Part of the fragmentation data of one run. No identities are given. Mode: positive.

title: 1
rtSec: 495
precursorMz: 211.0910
productMz: [211.0870,193.0764,169.0763,194.0800,185.0715,84.9598,192.0687,170.0792,167.0613]
h: [100.0,44.8,13.9,7.1,2.7,2.6,2.3,2.0,1.2]

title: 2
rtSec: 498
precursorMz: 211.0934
productMz: [193.0765,169.0763,194.0800,185.0714,192.0683,84.9600,170.0798,167.0609,195.0838]
h: [100.0,33.3,16.9,7.7,5.4,5.1,4.7,3.6,1.3]

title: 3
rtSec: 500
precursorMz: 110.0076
productMz: [56.9650,99.9483,86.9928,68.9819,67.9346,82.9798,71.9293,90.9470,100.9427,96.9886,80.9930,84.9597,105.0034,99.0151,72.9376,87.0035,79.9856,65.0376]
h: [100.0,71.3,68.8,63.0,45.6,36.3,24.9,23.7,23.4,22.2,20.9,19.7,17.1,15.9,15.6,13.9,13.4,13.1]

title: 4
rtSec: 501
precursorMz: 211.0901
productMz: [211.0871,193.0764,169.0763,194.0797,185.0715,192.0690,84.9601,170.0802,167.0607]
h: [100.0,44.5,13.7,6.9,2.8,2.2,1.9,1.8,1.5]

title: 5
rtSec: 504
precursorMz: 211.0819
productMz: [193.0763,169.0764,194.0797,185.0717,84.9599,170.0797,192.0690,167.0609]
h: [100.0,34.1,15.8,6.3,5.7,5.2,4.9,3.8]

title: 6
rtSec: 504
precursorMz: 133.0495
productMz: [99.0029,108.9878,62.9819,80.9932,88.0140,118.9833,86.0977,60.9869,82.9801,118.9923,90.9780,126.9981,104.0092,56.9646,88.9936,78.9972,84.9611,105.0543]
h: [100.0,78.1,69.4,68.9,62.0,52.5,38.0,36.3,29.5,28.0,25.7,25.2,24.7,18.0,14.5,13.1,12.4,11.2]

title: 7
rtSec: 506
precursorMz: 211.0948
productMz: [193.0765,169.0764,194.0801,185.0716,84.9599,192.0688,167.0606,170.0797]
h: [100.0,32.0,15.9,6.1,5.3,4.5,3.6,3.4]

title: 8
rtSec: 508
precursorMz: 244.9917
productMz: [131.0013,149.0131,56.9649,98.9764,112.9911,84.9595,154.0732,120.0808,82.9801,70.0653,86.9762,71.0856,178.0157,169.0179,219.1482,226.8946,221.1229,57.0689]
h: [100.0,39.1,35.3,18.6,17.6,17.1,14.7,14.3,13.2,12.2,12.1,9.8,9.8,9.6,9.6,9.6,9.5,9.1]

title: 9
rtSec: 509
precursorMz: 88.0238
productMz: [70.0653,72.9375,82.9796,56.9645,55.9344,62.9818,71.0676,81.9375,72.0451,60.9735,82.9454,68.0510,80.9902,67.9350]
h: [100.0,40.3,29.1,26.3,13.5,11.7,11.7,11.2,10.8,8.9,8.9,7.6,7.6,7.1]

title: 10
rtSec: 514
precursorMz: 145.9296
productMz: [122.0191,80.9934,104.0090,124.0153,62.9827,106.0046,118.0656,84.9597,99.0036,91.0539,90.9884,118.9949,60.9855,78.9975,134.0116,120.9894,97.0069,92.0576]
h: [100.0,60.3,48.2,38.9,30.1,29.4,29.1,25.9,24.1,21.0,16.0,14.9,14.3,11.9,7.9,6.7,6.4,6.0]

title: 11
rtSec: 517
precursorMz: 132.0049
productMz: [80.9930,78.9973,99.0039,126.9982,90.9770,118.9831,60.9860,122.0203,90.9882,88.9819,56.9647,88.0139,116.9887,104.0086,108.9891,62.9820,106.9919,116.9337]
h: [100.0,82.6,72.3,41.7,36.2,33.3,30.3,27.6,26.5,26.0,25.8,25.2,24.3,21.0,18.3,17.0,17.0,16.9]

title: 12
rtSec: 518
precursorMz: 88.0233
productMz: [70.0647,56.9647,72.9366,81.9378,82.9798,65.0394,86.0593,64.0173,73.0478,68.0502,55.9338,60.9582,77.9421,54.9858,57.9346]
h: [100.0,70.3,60.3,45.3,35.8,15.3,14.4,12.2,11.9,11.3,8.6,8.6,8.3,8.0,7.6]

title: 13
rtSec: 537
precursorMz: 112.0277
productMz: [99.9487,56.9647,82.9801,72.9369,90.9478,70.9796,88.9904,73.0455,108.9585,96.9891,109.9431,77.9977,86.9938,100.9437,68.9829,67.0539,67.9351,69.9842]
h: [100.0,98.5,47.3,47.0,37.6,35.7,34.8,29.8,29.5,25.2,23.0,21.4,20.3,19.0,17.5,16.0,15.8,12.9]

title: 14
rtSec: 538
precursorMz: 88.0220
productMz: [70.0650,56.9646,82.9802,86.0600,72.9370,55.9806,59.9319,65.0384,60.9863,60.9743,72.0435,78.9814,81.9384,82.0142]
h: [100.0,97.9,37.9,29.8,28.8,19.6,18.6,17.9,16.5,15.8,15.8,14.4,14.4,14.0]

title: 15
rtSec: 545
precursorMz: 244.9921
productMz: [131.0017,70.0655,120.0791,224.9292,219.1501,235.8867,56.9647,84.9590,238.9430,81.0693,167.0264,112.9923,185.9214,187.0423,183.0842,226.1206,210.9716,217.1334]
h: [100.0,26.6,22.3,18.7,15.2,14.6,12.8,12.8,10.8,10.1,10.1,9.9,9.9,9.7,9.5,9.3,8.9,8.9]

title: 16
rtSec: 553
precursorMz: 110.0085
productMz: [86.9928,68.9820,99.9482,82.9798,56.9643,72.9372,70.9799,55.9347,100.9441,90.9484,87.0034,105.0027,96.0096,96.9885,87.9946,93.0562,67.9346,75.9364]
h: [100.0,73.3,58.9,47.1,41.3,34.1,26.9,20.2,17.7,16.3,15.1,15.1,13.5,11.8,11.2,10.9,9.0,8.6]

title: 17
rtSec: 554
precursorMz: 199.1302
productMz: [114.9719,158.9702,176.9806,124.9681,106.9920,174.9719,128.0193,84.9600,135.9458,55.9344,72.9369,140.9623,116.9767,117.9357,125.0019,156.9622,110.0105,74.9300]
h: [100.0,85.6,72.4,55.8,54.8,37.6,27.5,27.1,27.1,24.0,21.3,20.3,19.7,19.2,15.5,15.3,14.2,12.7]

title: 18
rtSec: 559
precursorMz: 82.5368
productMz: [80.9934,65.9661,79.0188,61.0074,71.0297,67.9608,56.9657]
h: [100.0,65.0,46.2,33.7,30.0,24.4,21.9]

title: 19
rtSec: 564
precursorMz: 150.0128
productMz: [68.9824,86.9929,82.0139,66.0184,110.0084,100.0246,96.9884,128.0203,122.0201,87.9935,69.9834,105.0042,98.9860,101.0259,56.9650,83.0148,146.0306,88.0142]
h: [100.0,70.1,59.2,49.5,43.1,31.9,28.6,21.1,20.9,19.5,19.3,16.8,16.3,14.4,14.1,12.1,10.2,9.5]

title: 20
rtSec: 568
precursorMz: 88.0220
productMz: [56.9648,70.0650,68.0491,81.9379,86.0595,72.0838,82.9795,60.9866,72.9366,81.9609,69.9815,82.9431]
h: [100.0,76.4,22.8,17.9,17.9,14.9,12.7,12.5,11.4,8.9,7.9,6.8]

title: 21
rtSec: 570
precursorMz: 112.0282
productMz: [68.9826,56.9647,82.9809,108.9581,99.9481,90.9483,88.9905,73.0471,72.9360,80.9932,86.9924,71.9291,66.0201,82.0126,96.9896,55.9811,70.0664,97.9904]
h: [100.0,72.3,59.2,54.3,50.5,48.5,34.0,33.3,28.9,28.9,28.6,28.4,26.2,25.2,24.3,22.3,20.6,19.2]

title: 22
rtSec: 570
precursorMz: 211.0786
productMz: [193.0764,169.0763,194.0800,185.0713,84.9596,192.0684,170.0798,167.0607]
h: [100.0,29.7,14.7,6.8,5.5,4.8,3.5,2.8]

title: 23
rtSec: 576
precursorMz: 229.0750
productMz: [84.9594,119.9498,114.9711,145.9302,118.9430,97.9693,135.9456,163.9408,135.0287,119.9754,133.0351,176.9815,69.0704,71.0855,181.0972,129.9473,97.9927,184.1020]
h: [100.0,54.7,48.6,40.5,33.8,31.6,22.6,19.8,19.7,19.5,19.1,18.3,17.0,17.0,16.2,16.0,15.7,14.8]

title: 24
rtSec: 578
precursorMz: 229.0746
productMz: [84.9603,114.9723,118.9425,119.9505,163.9411,56.9646,124.9680,55.9347,145.9293,115.9763,91.0545,86.0963,135.9457,109.1009,128.9516,112.9907,129.9459,181.9529]
h: [100.0,72.6,66.7,57.2,36.9,36.7,36.5,33.7,32.8,30.9,30.4,28.9,28.3,22.7,21.6,20.9,19.9,19.2]

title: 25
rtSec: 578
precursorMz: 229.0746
productMz: [119.9506,84.9596,114.9716,163.9403,145.9296,135.9454,97.9910,117.9351,71.0863,91.0558,109.1002,135.0296,229.0748,97.9695,219.0932,56.9642,141.9586,183.0683]
h: [100.0,92.6,77.5,49.7,40.9,34.1,30.9,27.1,25.7,25.0,21.7,21.3,21.1,20.8,20.2,19.6,19.6,19.4]

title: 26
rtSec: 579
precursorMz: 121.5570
productMz: [78.9846,92.0496,65.0385,96.9955,66.0421,120.0446,80.9811,78.0342,79.9838,80.0496,115.0051,84.9594,99.9478,98.9921,120.0557,79.0540,82.0141,62.9817]
h: [100.0,83.2,70.8,44.4,13.0,11.6,11.5,9.7,9.0,8.8,6.7,6.4,5.7,5.1,4.9,4.1,4.1,3.9]

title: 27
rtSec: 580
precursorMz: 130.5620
productMz: [80.9926,88.0138,60.9868,56.9646,104.0086,99.0037,108.9874,78.9970,126.9988,122.0197,62.9826,84.9611,97.0080,106.9913,116.9317,90.9783,86.0978,90.9025]
h: [100.0,52.0,50.8,50.5,45.7,41.7,41.3,38.7,37.8,36.8,34.6,31.5,22.8,22.2,20.9,20.6,20.3,17.7]

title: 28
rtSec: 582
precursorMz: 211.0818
productMz: [193.0763,169.0763,194.0798,185.0711,84.9600,170.0800,192.0686,167.0603]
h: [100.0,33.3,17.1,6.5,6.4,5.1,4.7,3.5]

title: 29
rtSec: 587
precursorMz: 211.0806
productMz: [193.0764,169.0762,194.0794,84.9598,185.0713,192.0686,170.0794,167.0609,70.0654]
h: [100.0,30.6,14.0,5.7,5.4,4.8,3.8,2.4,1.1]

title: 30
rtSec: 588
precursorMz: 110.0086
productMz: [99.9478,90.9475,105.0036,82.9800,86.9927,72.9374,68.9822,55.9807,100.9433,96.9880,97.9903,81.9378,77.9986,98.9512,67.9344,87.0040,95.9545,56.9659]
h: [100.0,60.3,60.1,58.9,56.1,52.1,45.1,29.7,23.2,21.4,20.0,19.8,16.4,16.0,14.4,14.4,14.2,13.8]

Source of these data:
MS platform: maXis
Run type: blank
Study: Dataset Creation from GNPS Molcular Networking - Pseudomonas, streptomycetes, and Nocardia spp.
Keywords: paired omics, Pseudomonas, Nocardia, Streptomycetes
